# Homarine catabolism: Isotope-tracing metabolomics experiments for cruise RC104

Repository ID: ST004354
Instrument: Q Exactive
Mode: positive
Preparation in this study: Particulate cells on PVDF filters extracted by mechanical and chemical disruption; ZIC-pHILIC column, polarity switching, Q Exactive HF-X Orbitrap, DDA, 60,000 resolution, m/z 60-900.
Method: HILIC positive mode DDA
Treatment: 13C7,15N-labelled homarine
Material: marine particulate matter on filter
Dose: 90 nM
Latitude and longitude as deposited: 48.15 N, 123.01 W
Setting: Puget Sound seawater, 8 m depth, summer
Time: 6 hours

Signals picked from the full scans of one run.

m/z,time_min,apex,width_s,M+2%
197.128,9.10,7.9e3,21,-
332.948,9.10,7.8e3,7,-
186.042,9.12,3.2e4,42,-
238.093,9.12,1.1e4,29,-
610.699,9.12,9.6e3,13,-
458.775,9.12,7.6e3,17,-
210.058,9.12,6.8e3,26,-
372.819,9.12,6.7e3,19,-
243.958,9.14,4.6e4,51,-
114.987,9.14,1.5e4,17,-
341.831,9.14,1.0e4,16,-
108.069,9.14,6.6e3,11,-
228.134,9.16,6.0e4,16,-
312.888,9.16,1.3e4,13,-
169.061,9.16,1.2e4,20,-
125.071,9.16,1.1e4,60,-
310.890,9.16,1.1e4,13,-
605.744,9.16,1.1e4,9,-
94.053,9.16,1.0e4,51,-
427.786,9.16,9.2e3,26,-
317.843,9.16,8.9e3,14,-
200.068,9.16,8.1e3,20,-
441.741,9.16,7.4e3,22,-
374.817,9.16,6.8e3,23,-
222.134,9.16,6.6e3,12,-
130.086,9.19,6.3e4,54,-
397.757,9.19,1.9e4,20,-
263.006,9.19,9.0e3,17,-
443.739,9.19,8.6e3,25,-
346.786,9.19,8.2e3,31,-
511.749,9.19,7.3e3,11,-
603.746,9.19,7.3e3,12,-
608.701,9.19,6.6e3,8,-
299.884,9.21,2.3e4,45,-
94.547,9.21,2.2e4,17,-
116.985,9.21,1.7e4,21,-
425.788,9.21,1.5e4,16,-
168.066,9.21,1.4e4,18,-
442.192,9.21,1.3e4,33,-
301.882,9.21,1.1e4,45,-
